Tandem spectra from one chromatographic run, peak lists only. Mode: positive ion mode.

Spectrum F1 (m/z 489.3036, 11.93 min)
[
377.1780 | 9999;
376.1753 | 5688;
321.1147 | 2575;
320.1121 | 2456;
375.1725 | 948;
319.1055 | 770;
433.2380 | 661
]

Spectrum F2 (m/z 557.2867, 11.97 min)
[
385.3225 | 9999;
539.2921 | 9735;
540.3890 | 6391;
512.3094 | 4870;
494.3636 | 2868;
403.4007 | 2274;
511.6235 | 2270;
289.2229 | 1888;
311.3262 | 1781;
290.1489 | 1653;
291.1301 | 1538;
521.2888 | 1429;
293.2322 | 1409;
469.1760 | 1360;
466.4105 | 1218;
458.9702 | 1181;
269.3121 | 1180;
493.3562 | 1056;
548.9136 | 933;
497.4661 | 921;
465.4163 | 906;
451.4804 | 859;
534.8505 | 727;
463.3389 | 701;
340.3045 | 695;
247.0320 | 680;
427.1393 | 644;
483.4101 | 632;
293.8701 | 606;
155.1506 | 542;
467.5117 | 541;
457.3313 | 528;
477.5355 | 523;
386.2674 | 500;
349.3524 | 500;
221.1783 | 492
]

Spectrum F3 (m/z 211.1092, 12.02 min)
[
193.1201 | 9999;
165.2142 | 2778;
155.0786 | 2340;
169.1300 | 2234;
175.1631 | 1766;
99.0816 | 1680;
151.0567 | 870;
127.0834 | 858;
147.1372 | 782;
139.1736 | 655;
152.9471 | 567;
85.1060 | 510;
141.0810 | 434
]

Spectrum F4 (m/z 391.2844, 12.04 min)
[
148.9437 | 9999;
279.0834 | 9936;
113.0767 | 3774;
166.9671 | 2193;
261.0898 | 2086;
373.1961 | 749
]

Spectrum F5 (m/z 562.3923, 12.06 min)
[
517.4042 | 9999;
544.3362 | 8149;
499.3320 | 3503;
545.2294 | 3447;
502.4505 | 2455;
519.0931 | 1704;
487.3117 | 1385;
481.0371 | 1058;
474.8530 | 958;
449.2481 | 862;
552.8708 | 851;
432.1773 | 784;
501.4278 | 768;
401.2480 | 737;
447.3363 | 737;
515.4193 | 734;
486.2211 | 723;
427.3572 | 695;
390.3988 | 688;
507.4768 | 677;
414.4378 | 674;
313.2742 | 668;
421.3791 | 661;
488.4064 | 648;
183.0616 | 618;
365.2618 | 613;
481.9208 | 600;
505.2543 | 591;
504.2398 | 583;
175.0832 | 561;
509.3637 | 558;
457.2332 | 550;
341.3855 | 545;
446.3165 | 525;
513.1425 | 522;
374.2847 | 521
]

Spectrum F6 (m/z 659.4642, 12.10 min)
[
641.2693 | 9999;
642.0135 | 6332;
545.4044 | 5635;
549.0920 | 5541;
599.5861 | 4915;
561.5356 | 4683;
642.6353 | 4574;
601.5269 | 4560;
519.2984 | 4142;
600.6345 | 3994;
596.0465 | 3163;
637.1274 | 3087;
415.3406 | 3072;
556.2703 | 2837;
650.5522 | 2830;
393.3956 | 2580;
614.5175 | 2402;
353.2880 | 2313;
572.4631 | 2213;
550.4492 | 2204;
627.6095 | 2102;
610.8665 | 2075;
623.3575 | 1941;
598.5432 | 1905;
523.1862 | 1883;
283.2841 | 1850;
453.2025 | 1758;
474.3634 | 1727;
562.5385 | 1727;
538.3526 | 1720;
238.1636 | 1697;
479.4545 | 1684;
632.3066 | 1684;
321.3698 | 1679;
535.4585 | 1637;
435.3616 | 1620
]

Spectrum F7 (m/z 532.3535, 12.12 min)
[
375.1720 | 9999;
431.2344 | 7724;
487.2967 | 2785;
532.3546 | 464;
319.1088 | 415
]

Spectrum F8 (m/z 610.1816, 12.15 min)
[
355.0695 | 9999;
221.0840 | 2959;
285.0094 | 2937;
299.0615 | 1908;
281.0509 | 1631;
149.0447 | 1606;
400.9842 | 1340;
239.0944 | 1110;
415.0365 | 930;
418.9947 | 644;
266.9987 | 523;
167.0551 | 413;
344.9768 | 413
]

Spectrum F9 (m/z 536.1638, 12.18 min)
[
299.0614 | 9999;
281.0509 | 7328;
149.0447 | 5805;
344.9760 | 2668;
415.0357 | 2651;
359.0281 | 1546;
167.0552 | 1483;
221.0835 | 1271;
378.1811 | 1009;
341.0185 | 899;
223.0626 | 815;
377.1765 | 791;
326.9655 | 668;
379.1823 | 590;
225.0426 | 569;
147.0653 | 536;
239.0937 | 492;
435.2421 | 449;
434.2462 | 424
]

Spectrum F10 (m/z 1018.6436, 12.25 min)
[
1000.7297 | 9999;
532.3279 | 3714;
878.3209 | 3508;
958.5344 | 2587;
1001.5773 | 2542;
774.5865 | 1954;
748.8878 | 1842;
833.6271 | 1791;
996.7324 | 1666;
916.3353 | 1538;
952.8459 | 1502;
777.6090 | 1453;
677.0974 | 1317;
926.7966 | 1239;
528.3695 | 840;
886.6420 | 799;
824.8483 | 673;
661.3882 | 651;
931.4246 | 637;
968.8057 | 598;
276.0333 | 573;
792.3762 | 542;
940.7529 | 492;
844.7639 | 455;
984.9602 | 424;
512.4152 | 410
]

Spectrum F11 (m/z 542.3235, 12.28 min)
[
524.3433 | 9999;
183.9659 | 2534;
525.3307 | 1474
]

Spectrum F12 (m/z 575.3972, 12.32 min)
[
488.4154 | 9999;
530.5057 | 8930;
557.3079 | 7138;
471.2368 | 6171;
487.4848 | 5336;
512.3953 | 3442;
501.3452 | 3322;
558.4528 | 3237;
529.7102 | 3029;
490.5127 | 2423;
517.3077 | 2362;
494.3775 | 1744;
502.3483 | 1689;
432.3749 | 1610;
341.2014 | 1544;
449.3048 | 1415;
539.4150 | 1412;
431.2962 | 1356;
516.5236 | 1133;
360.4275 | 1086;
515.2177 | 1082;
349.1933 | 1042;
279.2085 | 979;
387.2096 | 962;
481.4346 | 918;
301.1780 | 911;
531.4418 | 895;
357.2651 | 879;
483.3655 | 873;
313.2436 | 818;
325.2493 | 815;
476.5373 | 799;
468.1020 | 798;
330.3384 | 773;
403.2513 | 771;
422.5202 | 743
]

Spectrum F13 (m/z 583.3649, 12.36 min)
[
565.2272 | 9999;
525.3700 | 5029;
520.4929 | 3283;
538.2651 | 3205;
547.0590 | 2978;
523.4502 | 1712;
566.1671 | 1653;
510.3528 | 1429;
451.4525 | 1369;
498.9183 | 1219;
521.1534 | 1173;
494.7346 | 1136;
477.1534 | 952;
502.1850 | 947;
553.4633 | 922;
390.3595 | 903;
481.3732 | 842;
195.1102 | 826;
527.4568 | 825;
524.3603 | 804;
297.0343 | 782;
548.3547 | 762;
340.0762 | 754;
355.2475 | 729;
271.1677 | 603;
482.2818 | 588;
478.4886 | 554;
167.0755 | 514;
440.4503 | 508;
466.2655 | 491;
505.5478 | 433;
484.7032 | 428;
563.9305 | 426;
447.3953 | 405;
479.3488 | 405
]

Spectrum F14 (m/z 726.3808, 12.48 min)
[
708.3641 | 9999;
628.5046 | 6821;
663.4749 | 6415;
690.5156 | 4711;
681.3340 | 4284;
667.9718 | 4138;
593.4810 | 3603;
724.4636 | 3281;
348.4291 | 3174;
365.1469 | 2690;
665.1060 | 2607;
623.3015 | 2510;
650.6191 | 2417;
506.2588 | 2389;
696.1127 | 2344;
709.1635 | 2298;
531.3281 | 2141;
629.2454 | 2053;
540.6251 | 1897;
685.2439 | 1847;
482.4235 | 1817;
717.2803 | 1813;
665.9866 | 1770;
704.8790 | 1748;
564.3495 | 1677;
362.3478 | 1665;
367.9677 | 1643;
695.2971 | 1628;
715.0576 | 1583;
711.4457 | 1579;
602.6266 | 1564;
676.3859 | 1545;
259.0960 | 1463;
541.4464 | 1434;
414.2990 | 1390;
509.3873 | 1376
]

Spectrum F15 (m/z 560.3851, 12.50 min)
[
515.4335 | 9999;
487.4178 | 2956;
462.2753 | 1839;
444.1715 | 1594;
430.4977 | 1324;
389.3597 | 1277;
497.8701 | 1256;
403.2775 | 1192;
271.2143 | 879;
432.0527 | 860;
488.3539 | 834;
342.3847 | 687;
211.0307 | 662;
315.3135 | 606;
541.7820 | 574;
407.3316 | 527;
500.3192 | 507
]

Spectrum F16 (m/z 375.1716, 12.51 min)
[
319.1093 | 9999;
375.1720 | 5439;
263.0466 | 5000
]

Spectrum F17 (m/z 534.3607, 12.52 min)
[
377.1780 | 9999;
376.1753 | 8183;
433.2396 | 2937;
375.1697 | 2320;
432.2365 | 1349;
320.1130 | 1329;
321.1148 | 1180;
319.1087 | 774;
489.3019 | 536
]

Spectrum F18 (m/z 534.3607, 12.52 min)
[
489.3216 | 9999;
488.3940 | 4299;
433.2860 | 1727;
432.2726 | 1327;
489.9751 | 597
]

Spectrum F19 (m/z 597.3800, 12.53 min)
[
552.3105 | 9999;
579.2216 | 8817;
541.2089 | 7880;
580.1815 | 6977;
505.1288 | 6005;
450.1551 | 3540;
537.3235 | 3503;
449.1734 | 3459;
356.0915 | 3344;
492.1413 | 3186;
560.6725 | 3134;
494.2547 | 3098;
509.4078 | 3039;
516.6993 | 2949;
588.9654 | 2834;
534.6688 | 2820;
274.8711 | 2727;
562.3553 | 2600;
393.2534 | 2414;
524.3412 | 2164;
355.1984 | 2115;
507.3995 | 1909;
490.2537 | 1686;
496.2523 | 1595;
553.3850 | 1579;
332.0755 | 1535;
551.5630 | 1470;
506.3993 | 1462;
311.1877 | 1365;
542.3534 | 1354;
521.3849 | 1341;
195.0852 | 1313;
180.9500 | 1312;
500.2900 | 1297;
464.3665 | 1244;
571.2107 | 1229
]

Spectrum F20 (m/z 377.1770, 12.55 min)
[
321.1151 | 9999;
377.1783 | 7197;
320.1127 | 3838;
265.0520 | 3444;
264.0498 | 2619;
263.0464 | 786
]

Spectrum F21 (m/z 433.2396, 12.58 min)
[
98.9842 | 9999;
377.1785 | 3178;
210.9500 | 2370;
208.9529 | 1986;
376.1758 | 1091;
321.1154 | 816;
320.1122 | 621;
320.9214 | 415
]

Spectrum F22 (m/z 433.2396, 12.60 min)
[
377.2053 | 9999;
376.2008 | 2942;
320.9183 | 2129;
322.9913 | 1427;
415.4235 | 653
]

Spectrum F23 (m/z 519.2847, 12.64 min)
[
501.3429 | 9999;
463.2165 | 6728;
502.3339 | 3945;
183.9918 | 2015;
500.3829 | 1755;
417.2302 | 1355;
435.3130 | 1187;
491.3996 | 1091;
297.1857 | 908;
474.3027 | 791;
449.2317 | 554;
503.2899 | 443;
185.0452 | 440;
433.2811 | 427;
421.2358 | 415;
299.1609 | 403
]

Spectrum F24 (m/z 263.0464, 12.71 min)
[
245.2428 | 9999;
221.9127 | 1882;
121.0889 | 1319;
207.1220 | 1186;
203.1902 | 1030;
204.0551 | 975;
125.1593 | 940;
135.1376 | 730;
109.1212 | 712;
81.0401 | 539;
219.2081 | 524;
227.0718 | 467;
220.0943 | 465;
127.1126 | 454;
189.1901 | 445;
183.0519 | 435;
221.1932 | 428;
161.0020 | 414
]

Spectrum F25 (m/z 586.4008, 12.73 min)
[
487.2937 | 9999;
569.4530 | 3410;
526.4527 | 2514;
568.3308 | 1940;
523.3831 | 1816;
431.3197 | 1672;
541.4319 | 1006;
545.2820 | 950;
505.3157 | 548;
544.3422 | 448
]

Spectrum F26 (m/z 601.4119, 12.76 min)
[
516.3969 | 9999;
584.5295 | 8173;
545.3196 | 6274;
583.6168 | 5004;
541.3508 | 3923;
556.4071 | 3022;
488.4456 | 2524;
555.7810 | 2400;
509.5818 | 2387;
502.7205 | 2040;
538.5234 | 1950;
520.4639 | 1730;
543.3344 | 1665;
450.3728 | 1576;
451.9214 | 1489;
513.4088 | 1415;
554.0873 | 1294;
437.5091 | 1260;
519.2535 | 1241;
306.2481 | 1196;
507.5470 | 1195;
508.3237 | 1157;
234.0856 | 1155;
542.2897 | 1149;
469.3744 | 1071;
527.5161 | 1068;
343.9279 | 1025;
565.2631 | 1007;
411.2750 | 909;
510.4856 | 899;
203.1057 | 893;
501.6979 | 859;
198.9056 | 846;
262.1040 | 845;
257.2513 | 836;
456.0260 | 821
]

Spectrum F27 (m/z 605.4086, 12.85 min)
[
547.4081 | 9999;
546.4580 | 1666;
560.3959 | 512;
265.2526 | 438
]

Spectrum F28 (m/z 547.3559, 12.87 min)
[
530.4448 | 9999;
502.2613 | 9862;
529.3034 | 3315;
538.4006 | 2018;
489.3305 | 1297;
362.2758 | 1058;
405.2546 | 1006;
474.8714 | 893;
528.6743 | 776;
487.2206 | 630;
501.2615 | 622;
503.1635 | 604;
505.6966 | 444;
488.3918 | 407
]

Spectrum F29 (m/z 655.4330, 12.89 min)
[
545.3429 | 9999;
597.4127 | 4277;
599.3467 | 3476;
637.2972 | 1887;
470.3386 | 1616;
371.3923 | 1013;
610.4088 | 953;
638.2097 | 928;
579.4962 | 928;
607.2247 | 892;
342.3041 | 788;
595.1031 | 738;
516.3599 | 701;
566.2969 | 674;
569.0074 | 672;
281.1549 | 639;
543.2878 | 630;
225.2242 | 615;
600.3947 | 551;
608.2195 | 544;
563.3962 | 533;
558.4397 | 527;
426.2660 | 477;
201.0718 | 459;
385.1769 | 441;
411.3386 | 437;
512.4386 | 426;
596.5797 | 405;
519.4402 | 403
]

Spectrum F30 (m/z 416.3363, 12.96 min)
[
357.2632 | 9999;
339.2411 | 7668;
371.2217 | 4540;
144.9745 | 4517;
237.2454 | 3451;
353.3118 | 2407;
255.2563 | 1860;
398.2186 | 1414;
399.2509 | 1288;
219.2401 | 1091;
283.2337 | 842;
269.3005 | 801;
241.2910 | 707;
156.9678 | 541;
335.2924 | 526;
358.4261 | 518;
85.0515 | 420
]

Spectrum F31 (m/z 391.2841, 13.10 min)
[
279.2488 | 9999;
148.9610 | 9159;
113.1045 | 3679;
260.9903 | 2179;
166.9839 | 2019;
71.0958 | 1310;
373.3039 | 741
]

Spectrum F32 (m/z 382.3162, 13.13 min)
[
103.0610 | 9999;
175.0409 | 4553;
337.2983 | 4087;
364.2440 | 1693;
365.2027 | 1363;
319.2764 | 545;
336.6861 | 510;
322.2193 | 503;
324.1519 | 484
]

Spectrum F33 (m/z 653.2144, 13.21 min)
[
635.3454 | 9999;
468.4288 | 6552;
617.4139 | 2118;
608.7651 | 2081;
187.1245 | 2041;
590.5004 | 2033;
636.2641 | 1976;
342.3319 | 1638;
571.3980 | 1571;
594.4235 | 1561;
513.3683 | 1532;
595.3207 | 1482;
610.6386 | 1323;
379.2025 | 1321;
592.3100 | 1297;
577.2897 | 1274;
267.1362 | 1262;
341.3326 | 1228;
537.4484 | 1194;
565.4622 | 1017;
593.1598 | 1012;
521.6643 | 994;
605.6562 | 987;
294.3027 | 975;
509.3878 | 972;
148.0242 | 882;
279.1867 | 793;
555.7279 | 747;
597.3146 | 707;
598.4124 | 682;
572.2634 | 668;
566.4645 | 657;
564.4399 | 652;
195.2507 | 632;
637.1084 | 616;
450.2580 | 596
]

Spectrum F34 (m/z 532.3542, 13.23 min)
[
375.1717 | 9999;
431.2340 | 7729;
487.2964 | 2546;
532.3550 | 465
]

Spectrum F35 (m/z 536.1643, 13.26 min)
[
299.0614 | 9999;
281.0508 | 7992;
149.0447 | 5439;
415.0361 | 4550;
344.9758 | 2353;
359.0281 | 1523;
221.0837 | 1203;
341.0177 | 1114;
223.0633 | 1032;
167.0551 | 831;
326.9645 | 713;
239.0943 | 606;
147.0654 | 442;
225.0419 | 428
]

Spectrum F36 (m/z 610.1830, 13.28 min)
[
355.0693 | 9999;
221.0839 | 2932;
285.0092 | 2866;
299.0613 | 1968;
149.0447 | 1684;
281.0507 | 1465;
239.0944 | 1326;
400.9845 | 1166;
415.0359 | 851;
418.9951 | 627;
344.9759 | 479;
266.9978 | 446
]

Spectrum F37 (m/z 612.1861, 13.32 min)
[
357.0672 | 9999;
355.0692 | 6332;
356.0699 | 4433;
221.0838 | 3581;
285.0095 | 2741;
149.0447 | 2583;
279.1141 | 2425;
287.0062 | 2146;
402.9823 | 1614;
239.0942 | 1605;
299.0618 | 1581;
301.0592 | 1473;
223.0810 | 1255;
281.0498 | 1205;
222.0848 | 1164;
539.0972 | 1045;
417.0329 | 1024;
283.0492 | 1014;
420.9928 | 989;
223.0521 | 972;
286.0097 | 882;
595.1608 | 703;
241.0928 | 679;
151.0415 | 627;
282.0549 | 572;
400.9842 | 567;
335.1763 | 518;
300.0612 | 432;
491.0507 | 426;
346.9722 | 426
]

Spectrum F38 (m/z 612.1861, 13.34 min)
[
595.1873 | 9999;
357.1095 | 4233;
355.1265 | 2289;
356.1002 | 1662;
549.4152 | 523;
595.9040 | 484
]

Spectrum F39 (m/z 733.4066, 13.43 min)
[
185.1280 | 9999;
116.0705 | 1423;
230.1861 | 1217;
504.2268 | 1178;
187.1437 | 1082;
733.4032 | 822;
184.0729 | 674;
589.3150 | 439;
110.0964 | 428;
587.3010 | 428
]

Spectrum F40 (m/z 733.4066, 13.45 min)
[
601.4055 | 9999;
587.3345 | 6825;
185.1429 | 4040;
658.5192 | 2578;
589.4154 | 1393;
549.3810 | 1302;
230.2457 | 1181;
256.2857 | 993;
504.3296 | 923;
716.5706 | 740;
187.1510 | 600;
285.3207 | 587;
715.3971 | 498;
244.2486 | 453;
548.5095 | 435;
199.0874 | 411
]

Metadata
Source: Mus musculus
Mass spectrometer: LTQ Orbitrap Velos Pro
Method: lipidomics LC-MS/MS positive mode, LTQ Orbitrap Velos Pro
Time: 7 days
Material: lung
Data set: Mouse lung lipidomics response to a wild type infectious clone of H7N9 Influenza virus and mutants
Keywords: omics, lipidomics, H7N9
